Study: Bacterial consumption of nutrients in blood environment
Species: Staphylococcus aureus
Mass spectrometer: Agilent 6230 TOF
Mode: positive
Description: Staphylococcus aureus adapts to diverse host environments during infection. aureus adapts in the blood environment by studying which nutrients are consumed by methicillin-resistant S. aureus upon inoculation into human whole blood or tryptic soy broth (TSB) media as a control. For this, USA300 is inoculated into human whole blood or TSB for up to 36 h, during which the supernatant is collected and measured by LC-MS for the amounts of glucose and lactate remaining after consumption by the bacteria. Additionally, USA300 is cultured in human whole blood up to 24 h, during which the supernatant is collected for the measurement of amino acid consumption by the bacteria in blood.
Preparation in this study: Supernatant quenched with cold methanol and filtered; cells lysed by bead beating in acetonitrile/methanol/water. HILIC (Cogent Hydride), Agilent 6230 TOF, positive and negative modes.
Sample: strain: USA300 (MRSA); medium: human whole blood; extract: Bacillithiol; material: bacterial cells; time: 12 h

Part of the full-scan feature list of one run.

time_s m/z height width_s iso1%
790 239.186 1.5e4 26 -
790 362.208 1.3e4 7 -
790 365.176 9.3e3 14 -
791 557.809 4.3e4 7 61
791 586.342 3.0e4 9 68
791 265.110 2.7e4 116 -
791 568.801 1.5e4 7 83
791 303.243 1.4e4 8 -
791 241.808 1.4e4 7 -
791 338.685 1.1e4 5 -
791 676.855 8.8e3 5 -
791 273.077 8.3e3 17 -
791 1114.591 7.8e3 4 -
792 621.861 3.9e4 9 71
792 451.243 2.4e4 9 61
792 182.120 2.4e4 12 -
792 453.245 2.0e4 10 63
792 524.295 1.4e4 9 66
792 427.561 1.2e4 7 79
792 84.995 1.2e4 7 -
792 465.925 1.1e4 4 77
792 303.089 9.3e3 39 -
793 144.126 3.1e4 13 -
793 379.238 2.3e4 11 -
793 649.676 1.9e4 9 86
793 199.646 1.3e4 10 -
793 612.339 1.3e4 8 72
793 229.053 1.1e4 78 -
793 360.326 1.0e4 78 -
793 405.242 9.0e3 5 -
793 632.850 7.7e3 5 -
794 168.448 4.5e4 8 27
794 408.565 3.2e4 9 73
794 783.503 1.2e4 23 -
794 187.197 1.1e4 8 -
794 756.405 9.7e3 26 -
794 270.112 9.7e3 12 -
795 728.378 1.4e4 14 107
795 489.588 1.4e4 9 89
795 552.034 1.1e4 10 79
795 729.379 8.8e3 8 -
796 438.258 4.5e4 9 -
796 656.876 4.2e4 9 -
796 667.866 2.7e4 9 120
796 550.781 2.3e4 12 -
796 550.530 2.0e4 11 76
796 228.103 2.0e4 22 -
796 307.099 1.9e4 41 -
796 310.213 1.3e4 7 -
796 1081.065 1.1e4 9 132
796 675.853 1.1e4 5 134
796 678.858 1.1e4 7 133
796 249.108 1.0e4 11 -
796 490.250 1.0e4 9 -
796 735.712 9.6e3 9 114
796 265.176 9.0e3 8 -
796 309.131 8.6e3 13 -
797 428.291 2.7e4 11 -
797 214.651 1.8e4 11 -
797 408.273 1.6e4 5 -
797 733.702 1.2e4 11 127
797 216.064 1.1e4 9 -
797 292.255 1.0e4 11 -
797 556.282 8.7e3 25 -
797 238.115 7.9e3 21 -
797 1041.445 7.7e3 13 -
798 219.122 2.6e4 7 32
798 195.160 2.0e4 11 -
798 237.103 2.0e4 9 -
798 552.286 1.3e4 12 -
798 196.088 1.2e4 5 -
798 171.086 1.1e4 23 -
798 189.061 9.8e3 15 -
798 213.104 9.5e3 22 -
798 232.108 7.8e3 10 -
799 245.237 2.6e4 10 -
799 262.099 7.8e3 10 -
800 76.041 1.4e4 20 -
800 233.077 1.3e4 10 -
800 222.115 1.2e4 48 -
800 258.232 8.7e3 6 -
801 430.565 1.5e4 9 -
801 430.905 1.1e4 9 74
801 265.180 9.7e3 5 -
801 645.338 9.2e3 8 82
801 656.331 8.3e3 6 -
802 395.908 3.5e4 10 70
802 952.395 1.7e4 62 -
802 420.248 1.5e4 8 -
802 454.246 1.5e4 10 76
802 593.349 1.3e4 7 -
802 443.266 1.2e4 8 90
802 952.842 1.1e4 37 -
802 381.253 9.5e3 8 -
802 781.690 9.2e3 9 -
802 628.867 8.1e3 4 -
803 419.585 2.7e4 10 -
803 318.510 2.5e4 9 59
803 419.926 2.1e4 5 -
803 280.495 2.1e4 7 54
